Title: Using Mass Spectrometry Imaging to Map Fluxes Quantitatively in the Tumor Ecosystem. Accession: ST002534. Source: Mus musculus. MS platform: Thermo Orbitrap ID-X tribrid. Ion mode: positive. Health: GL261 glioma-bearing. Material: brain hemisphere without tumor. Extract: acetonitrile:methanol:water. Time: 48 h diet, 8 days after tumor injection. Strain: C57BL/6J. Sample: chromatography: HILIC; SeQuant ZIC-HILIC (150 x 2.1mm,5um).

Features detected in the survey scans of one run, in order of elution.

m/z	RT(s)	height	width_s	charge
276.139	313	2.8e4	6	-
146.080	313	2.5e4	11	-
222.998	313	2.4e4	13	-
278.993	313	2.0e4	11	-
279.119	313	1.9e4	19	-
133.061	313	1.5e4	8	-
393.831	313	1.5e4	21	-
300.975	313	1.5e4	10	-
567.190	313	1.2e4	8	-
322.055	313	1.1e4	10	-
128.071	313	1.1e4	11	-
201.013	313	9.0e3	8	-
495.187	313	7.2e3	8	-
195.123	313	6.2e3	13	-
547.916	313	3.4e3	52	-
210.898	313	3.3e3	15	-
112.076	313	3.1e3	25	-
136.062	315	3.5e4	17	-
229.155	315	3.2e4	11	-
189.123	315	2.4e4	10	-
126.103	315	2.3e4	8	-
174.033	315	2.0e4	17	-
88.112	315	2.0e4	10	-
344.091	315	1.9e4	10	-
95.060	315	1.9e4	30	-
153.054	315	1.8e4	11	-
145.986	315	1.5e4	25	-
103.955	315	1.3e4	15	-
148.060	315	1.2e4	10	-
143.082	315	1.2e4	13	-
172.116	315	1.2e4	11	-
103.075	315	8.5e3	8	-
96.068	315	8.1e3	8	-
237.911	315	7.7e3	10	-
261.108	315	7.6e3	10	-
130.050	315	7.4e3	8	-
229.118	315	6.9e3	13	-
125.071	315	6.5e3	13	-
236.938	315	4.6e3	31	-
194.117	315	3.3e3	17	-
116.143	316	1.9e4	55	-
146.092	316	1.4e4	13	-
74.096	316	7.9e3	10	-
147.044	318	4.9e4	8	-
95.049	318	3.1e4	19	-
86.060	318	1.7e4	13	-
262.129	320	4.1e4	13	-
206.102	320	3.7e4	9	-
291.155	320	2.2e4	11	-
392.112	322	6.6e4	11	-
247.165	322	6.3e4	13	-
162.102	322	4.7e4	11	-
166.057	322	4.7e4	9	-
161.091	322	3.7e4	11	-
134.081	322	1.7e4	22	-
109.065	322	1.6e4	13	-
106.053	322	1.4e4	19	-
144.065	322	1.4e4	8	-
102.090	324	3.7e4	9	-
123.043	324	3.3e4	15	-
119.048	324	2.9e4	13	-
118.064	324	2.8e4	16	-
102.127	324	2.6e4	37	-
103.038	324	2.5e4	11	-
162.731	324	1.7e4	13	-
121.065	324	1.5e4	15	-
350.101	324	1.3e4	13	-
137.060	324	1.2e4	15	-
162.104	326	3.8e4	15	-
85.028	326	2.7e4	9	-
369.213	326	2.6e4	13	-
162.124	326	1.8e4	15	-
121.086	326	1.5e4	88	-
350.114	326	1.5e4	13	-
150.055	326	1.4e4	20	-
354.077	326	1.3e4	13	-
88.076	326	1.1e4	19	-
144.066	328	4.0e4	9	-
274.087	328	3.3e4	11	-
393.329	328	3.0e4	35	2
473.176	328	2.1e4	7	-
101.060	328	1.6e4	7	-
132.102	328	1.3e4	34	-
123.964	330	4.9e4	9	-
116.071	330	4.7e4	11	-
80.049	330	3.9e4	15	-
641.201	330	3.3e4	11	-
145.097	330	2.8e4	7	-
202.180	330	2.7e4	60	-
152.057	330	2.5e4	14	-
130.159	330	2.4e4	26	-
103.955	330	2.4e4	7	-
93.040	330	2.2e4	9	-
86.060	330	2.0e4	20	-
158.154	330	2.0e4	27	-
256.081	330	1.6e4	13	-
105.954	330	1.2e4	33	-
93.045	330	1.0e4	35	-
194.084	331	3.9e4	9	-
87.044	331	3.5e4	14	-
104.037	331	2.7e4	11	-
177.039	331	2.5e4	5	-
104.069	333	5.6e4	14	-
166.053	333	4.8e4	9	-
314.085	333	3.9e4	13	-
190.107	333	3.8e4	18	-
148.060	333	2.9e4	7	-
138.091	333	2.4e4	51	-
189.086	333	1.7e4	9	-
237.911	333	1.6e4	11	-
354.976	333	1.3e4	9	-
123.100	333	8.3e3	31	-
103.075	333	8.0e3	7	-
121.028	333	6.6e3	9	-
206.102	333	5.0e3	11	-
146.092	333	4.7e3	16	-
133.061	333	4.7e3	15	-
176.092	335	5.8e4	7	-
361.057	335	5.4e4	9	-
194.066	335	5.3e4	9	-
383.039	335	4.8e4	9	-
199.021	335	4.2e4	9	-
239.139	335	3.7e4	56	-
376.017	335	3.7e4	12	-
340.980	335	3.5e4	11	-
276.999	335	2.9e4	9	-
368.082	335	2.4e4	9	-
121.965	335	2.3e4	22	-
176.971	335	1.9e4	28	-
167.049	335	1.9e4	9	-
373.038	335	1.8e4	9	-
351.056	335	1.8e4	9	-
461.016	335	1.7e4	9	-
263.002	335	1.6e4	9	-
175.106	335	1.6e4	13	-
192.050	335	1.6e4	9	-
357.213	335	1.4e4	15	-
132.102	335	1.3e4	17	-
298.040	335	1.3e4	9	-
90.091	335	1.2e4	16	-
439.034	335	1.1e4	7	-
382.043	335	1.1e4	7	-
378.084	335	1.0e4	7	-
90.055	335	9.9e3	7	-
370.098	335	9.5e3	9	-
255.016	335	9.4e3	5	-
731.606	335	9.4e3	13	-
375.021	335	9.0e3	11	-
339.983	335	8.8e3	9	-
250.941	335	8.5e3	9	-
74.096	335	8.5e3	11	-
367.104	335	8.2e3	11	-
111.055	335	8.2e3	5	-
145.133	335	8.0e3	9	-
281.013	335	8.0e3	9	-
210.899	335	7.9e3	11	-
397.035	335	7.7e3	9	-
352.117	335	7.5e3	11	-
280.102	335	7.5e3	9	-
358.990	335	6.9e3	9	-
806.570	335	6.8e3	9	-
122.027	335	6.6e3	13	-
257.149	335	6.1e3	9	-
110.060	335	5.2e3	11	-
296.973	335	5.0e3	7	-
666.586	335	4.9e3	20	-
193.133	335	4.6e3	24	-
164.007	335	4.2e3	11	-
193.143	335	4.1e3	22	-
380.972	337	5.1e4	11	1
79.041	337	3.7e4	11	-
217.155	337	3.5e4	11	-
375.053	337	3.0e4	12	-
219.995	337	1.7e4	11	-
389.086	337	1.7e4	9	-
379.976	337	1.6e4	11	-
458.950	337	1.5e4	14	-
166.107	337	1.3e4	15	-
453.994	337	1.3e4	12	-
387.019	337	1.3e4	11	-
302.995	337	1.0e4	11	-
396.027	337	8.6e3	9	-
231.097	337	7.8e3	11	-
396.946	337	7.2e3	11	-
365.105	337	7.1e3	19	-
269.107	337	5.8e3	22	-
296.043	337	3.9e3	9	-
313.120	337	3.3e3	19	-
205.068	338	6.9e4	11	1
189.087	338	3.7e4	11	-
100.076	338	2.3e4	13	-
87.044	338	1.3e4	7	-
95.060	338	1.1e4	11	-
291.069	338	1.0e4	11	-
364.117	338	8.8e3	19	-
106.053	338	8.7e3	26	-
236.938	338	8.4e3	20	-
234.073	338	8.4e3	19	-
123.080	338	7.5e3	11	-
219.097	338	6.0e3	20	-
